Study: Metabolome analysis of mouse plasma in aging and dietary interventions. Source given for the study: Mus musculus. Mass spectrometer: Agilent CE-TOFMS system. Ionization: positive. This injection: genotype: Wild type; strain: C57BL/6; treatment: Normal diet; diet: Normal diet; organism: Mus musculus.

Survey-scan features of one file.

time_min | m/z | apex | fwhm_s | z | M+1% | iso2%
41.94 | 182.033 | 3.2e3 | 23 | - | - | -
42.00 | 107.073 | 3.9e3 | 11 | - | - | -
42.04 | 297.245 | 3.1e3 | 4 | - | - | -
42.09 | 55.037 | 1.1e4 | 11 | - | - | -
42.09 | 425.220 | 7.4e3 | 16 | - | - | -
42.09 | 297.239 | 2.7e3 | 5 | - | - | -
42.10 | 69.000 | 5.3e3 | 4 | - | - | -
42.15 | 65.991 | 9.3e3 | 4 | - | - | -
42.16 | 68.023 | 4.4e3 | 8 | - | - | -
42.17 | 64.017 | 3.3e3 | 35 | - | - | -
42.17 | 297.246 | 2.7e3 | 7 | - | - | -
42.18 | 66.182 | 1.3e4 | 6 | - | - | -
42.18 | 165.063 | 5.9e3 | 65 | - | - | -
42.19 | 135.027 | 3.2e3 | 37 | - | - | -
42.20 | 67.021 | 3.4e3 | 8 | - | - | -
42.20 | 84.962 | 3.0e3 | 125 | - | - | -
42.21 | 153.031 | 7.4e3 | 91 | - | - | -
42.21 | 425.213 | 7.2e3 | 18 | 1 | 27 | -
42.21 | 377.330 | 3.4e3 | 161 | - | - | -
42.24 | 83.149 | 2.6e3 | 12 | - | - | -
42.26 | 153.035 | 6.8e3 | 7 | - | - | -
42.28 | 197.229 | 2.6e3 | 9 | - | - | -
42.29 | 66.230 | 8.4e3 | 9 | - | - | -
42.29 | 66.719 | 4.1e3 | 5 | - | - | -
42.31 | 68.998 | 5.8e3 | 199 | - | - | -
42.31 | 107.072 | 4.2e3 | 55 | - | - | -
42.34 | 55.037 | 1.0e4 | 10 | - | - | -
42.34 | 66.950 | 3.3e3 | 9 | - | - | -
42.35 | 68.020 | 4.1e3 | 5 | - | - | -
42.35 | 66.992 | 3.2e3 | 5 | - | - | -
42.35 | 182.038 | 3.0e3 | 5 | - | - | -
42.36 | 135.023 | 3.2e3 | 11 | - | - | -
42.38 | 116.991 | 6.6e3 | 5 | - | - | -
42.39 | 162.996 | 4.7e3 | 23 | - | - | -
42.40 | 66.785 | 3.8e3 | 7 | - | - | -
42.41 | 457.353 | 3.2e3 | 31 | - | - | -
42.44 | 66.470 | 5.4e3 | 5 | - | - | -
42.45 | 297.239 | 2.7e3 | 11 | - | - | -
42.48 | 66.879 | 3.5e3 | 4 | - | - | -
42.50 | 65.855 | 1.1e4 | 5 | - | - | -
